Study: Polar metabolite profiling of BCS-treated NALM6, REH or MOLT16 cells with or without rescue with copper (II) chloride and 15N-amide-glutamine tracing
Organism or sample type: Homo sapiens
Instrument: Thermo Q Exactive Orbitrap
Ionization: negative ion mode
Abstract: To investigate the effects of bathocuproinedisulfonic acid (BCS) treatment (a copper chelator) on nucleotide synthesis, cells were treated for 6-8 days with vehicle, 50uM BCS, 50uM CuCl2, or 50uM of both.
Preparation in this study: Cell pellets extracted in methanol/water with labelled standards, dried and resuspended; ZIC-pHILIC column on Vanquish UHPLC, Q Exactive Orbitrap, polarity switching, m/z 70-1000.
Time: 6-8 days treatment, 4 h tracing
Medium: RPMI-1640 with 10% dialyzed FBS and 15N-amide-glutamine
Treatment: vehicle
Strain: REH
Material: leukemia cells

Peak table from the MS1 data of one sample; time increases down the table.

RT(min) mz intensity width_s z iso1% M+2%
9.94 503.026 3.6e5 10 - - -
9.94 477.071 3.4e5 23 - - -
9.95 675.070 2.3e6 10 1 27 -
9.95 251.025 2.3e6 13 2 21 -
9.95 291.084 1.1e6 13 - - -
9.95 126.021 5.0e5 26 - - -
9.95 979.130 4.1e5 13 - - -
9.95 338.074 3.1e5 24 - - -
9.95 192.989 2.6e5 13 - - -
9.95 260.072 2.4e5 12 - - -
9.95 647.082 1.7e5 10 - - -
9.97 319.079 4.8e5 35 - - -
9.97 343.021 1.2e6 9 1 12 -
9.97 72.993 5.7e5 16 - - -
9.97 259.058 4.8e5 13 - - -
9.97 364.070 4.8e5 17 - - -
9.97 193.063 4.1e5 13 - - -
9.97 151.053 3.7e5 28 - - -
9.97 144.032 3.6e5 25 - - -
9.97 139.025 1.9e5 12 - - -
9.97 232.083 1.7e5 12 - - -
9.99 341.046 2.1e5 19 - - -
10.00 275.042 1.5e6 19 - - -
10.00 319.031 8.8e5 15 1 13 -
10.00 154.053 3.9e5 19 - - -
10.00 124.042 3.6e5 25 - - -
10.00 226.084 3.6e5 13 - - -
10.00 263.041 3.5e5 23 - - -
10.00 142.053 2.8e5 20 - - -
10.00 336.071 2.3e5 5 - - -
10.00 200.987 1.9e5 29 - - -
10.00 717.065 1.8e5 9 - - -
10.00 234.026 1.8e5 11 - - -
10.02 385.016 3.4e5 7 - - -
10.02 458.041 2.0e5 20 - - -
10.02 247.094 3.9e5 16 - - -
10.02 213.003 3.7e5 35 - - -
10.02 289.021 3.2e5 15 - - -
10.02 336.106 2.7e5 12 - - -
10.02 196.063 2.7e5 13 - - -
10.02 172.063 2.5e5 15 - - -
10.02 99.020 1.8e5 7 - - -
10.02 259.023 1.7e5 6 - - -
10.02 119.000 1.7e5 10 - - -
10.04 446.034 2.3e5 15 - - -
10.05 189.053 1.1e6 31 - - -
10.05 413.067 9.4e5 26 1 25 -
10.05 175.019 6.3e5 10 - - -
10.05 365.084 5.5e5 16 - - -
10.05 199.026 4.1e5 13 - - -
10.05 276.045 1.9e5 13 - - -
10.05 219.176 1.8e5 10 - - -
10.05 166.016 1.8e5 7 - - -
10.05 83.025 1.7e5 13 - - -
10.07 274.058 7.6e5 24 - - -
10.07 396.971 3.7e5 31 - - -
10.07 529.086 2.5e5 10 - - -
10.07 232.047 2.0e5 13 - - -
10.07 495.081 1.9e5 29 - - -
10.07 221.031 1.9e5 12 - - -
10.07 381.084 1.9e5 14 - - -
10.09 381.045 1.2e6 23 1 12 -
10.09 248.078 4.3e5 13 - - -
10.09 426.023 2.2e6 16 - - -
10.09 267.073 4.1e5 16 - - -
10.09 175.088 2.1e5 9 - - -
10.12 457.057 6.1e5 23 1 27 -
10.12 242.177 3.0e5 32 - - -
10.12 511.075 2.5e5 7 - - -
10.12 359.063 2.3e5 32 - - -
10.14 382.081 6.4e5 16 - - -
10.14 83.014 1.9e6 9 - - -
10.14 428.017 1.8e6 16 1 14 -
10.14 71.014 1.6e6 13 - - -
10.14 165.061 8.6e5 19 1 21 -
10.14 249.062 3.5e5 17 - - -
10.14 219.052 1.8e5 6 - - -
10.14 123.011 1.8e5 15 - - -
10.14 346.057 1.6e5 15 - - -
10.17 303.531 1.2e6 10 2 27 -
10.17 129.015 4.1e5 15 - - -
10.17 314.042 3.9e5 11 - - -
10.19 303.033 1.4e6 13 1 24 -
10.19 339.058 7.9e5 19 - - -
10.19 318.095 4.5e5 12 - - -
10.19 160.042 4.3e5 29 - - -
10.19 381.543 3.6e5 6 - - -
10.22 105.020 1.4e6 44 - - -
10.22 147.025 9.1e5 15 - - -
10.22 302.534 7.4e5 10 - - -
10.22 191.029 7.4e5 13 - - -
10.22 73.030 6.5e5 9 - - -
10.22 481.040 3.8e5 10 - - -
10.22 232.947 2.7e5 3 - - -
10.22 128.982 2.6e5 7 - - -
10.22 177.005 2.5e5 33 - - -
10.22 294.994 2.4e5 28 - - -
10.22 398.058 2.3e5 13 - - -
10.23 584.125 2.6e5 16 - - -
10.24 88.012 1.3e6 10 - - -
10.24 218.032 1.2e6 44 - - -
10.24 166.045 9.4e5 23 - - -
10.24 128.001 6.9e5 45 - - -
10.24 168.992 4.4e5 13 - - -
10.24 427.025 3.1e5 23 - - -
10.24 86.001 3.0e5 7 - - -
10.24 186.954 2.7e5 19 - - -
10.26 361.019 1.4e6 10 1 14 -
10.26 365.054 5.0e5 24 - - -
10.26 427.030 1.8e5 6 - - -
10.26 423.040 1.7e6 17 - - -
10.26 131.000 1.7e6 20 - - -
10.26 461.025 4.3e5 16 1 11 -
10.26 129.059 3.1e5 15 - - -
10.26 487.022 2.5e5 16 - - -
10.26 137.037 2.5e5 6 - - -
10.26 447.090 2.3e5 22 - - -
10.28 355.053 1.8e5 10 - - -
10.28 263.018 1.7e5 16 - - -
10.29 75.009 2.5e6 6 - - -
10.29 191.012 1.3e6 20 - - -
10.29 191.030 1.0e6 10 - - -
10.29 379.029 9.7e5 12 1 15 16
10.29 191.009 5.9e5 15 - - -
10.29 530.101 4.8e5 16 - - -
10.29 601.072 4.7e5 13 1 51 -
10.29 375.069 4.7e5 10 - - -
10.29 146.984 4.5e5 17 - - -
10.29 635.042 4.4e5 13 - - -
10.29 586.993 3.7e5 17 - - -
10.29 147.022 3.6e5 10 - - -
10.29 128.982 3.5e5 13 - - -
10.29 174.042 2.6e5 7 - - -
10.29 439.014 2.3e5 14 - - -
10.29 100.989 2.2e5 10 - - -
10.29 243.027 2.2e5 10 - - -
10.29 513.094 1.9e5 13 - - -
10.29 317.050 1.7e5 13 - - -
10.29 362.043 1.7e5 23 - - -
10.31 653.053 1.7e5 13 - - -
10.31 341.073 1.3e6 22 1 15 -
10.31 217.017 1.2e6 19 - - -
10.31 619.082 4.5e5 9 1 11 -
10.31 755.076 4.0e5 12 - - -
10.31 299.039 3.2e5 12 - - -
10.31 216.021 2.9e5 16 - - -
10.31 230.068 2.1e5 4 - - -
10.31 231.052 2.1e5 15 - - -
10.31 605.004 1.9e5 6 - - -
10.31 566.114 1.7e5 24 - - -
10.33 441.051 1.5e6 17 - - -
10.33 520.992 7.1e5 15 - - -
10.33 512.091 7.0e5 16 - - -
10.33 502.982 5.6e5 17 - - -
10.33 599.021 5.3e5 13 1 34 -
10.34 425.004 1.9e6 19 - - -
10.34 443.014 1.8e6 18 1 25 -
10.34 617.031 8.8e5 12 1 39 12
10.34 505.032 3.4e5 16 1 37 -
10.34 89.013 3.3e5 16 - - -
10.34 539.003 3.1e5 16 1 31 -
10.34 167.046 2.7e5 10 - - -
10.34 197.993 2.3e5 7 - - -
10.34 346.047 1.9e5 6 - - -
10.36 405.029 6.6e5 23 - - -
10.36 161.011 9.0e5 67 - - -
10.36 73.030 7.1e5 13 - - -
10.36 208.047 7.1e5 22 - - -
10.36 343.029 5.8e5 17 - - -
10.36 95.980 4.5e5 183 - - -
10.36 558.096 3.8e5 11 - - -
10.36 86.001 3.5e5 9 - - -
10.36 412.052 3.4e5 8 - - -
10.36 251.018 3.1e5 17 - - -
10.36 457.025 3.0e5 3 - - -
10.36 583.061 2.5e5 13 - - -
10.36 303.084 1.9e5 15 - - -
10.36 319.049 1.9e5 13 - - -
10.36 162.042 1.8e5 29 - - -
10.36 304.033 1.6e5 4 - - -
10.39 366.068 1.5e6 27 1 21 -
10.39 294.084 1.3e6 28 - - -
10.39 152.982 1.2e6 28 - - -
10.39 183.972 1.0e6 25 - - -
10.39 100.012 4.8e5 20 - - -
10.39 504.010 4.8e5 11 - - -
10.39 151.053 3.6e5 12 - - -
10.39 465.089 3.4e5 29 - - -
10.39 519.075 2.9e5 10 1 34 -
10.39 135.058 2.7e5 13 - - -
10.39 442.055 2.6e5 16 - - -
10.39 193.063 2.5e5 10 - - -
10.39 169.016 2.4e5 13 - - -
10.39 557.113 2.2e5 15 - - -
10.39 289.068 2.1e5 13 - - -
10.39 216.052 2.0e5 9 - - -
10.39 182.060 1.8e5 20 - - -
10.39 86.988 1.7e5 12 - - -
10.39 449.106 1.7e5 25 - - -
10.39 423.079 1.7e5 4 - - -
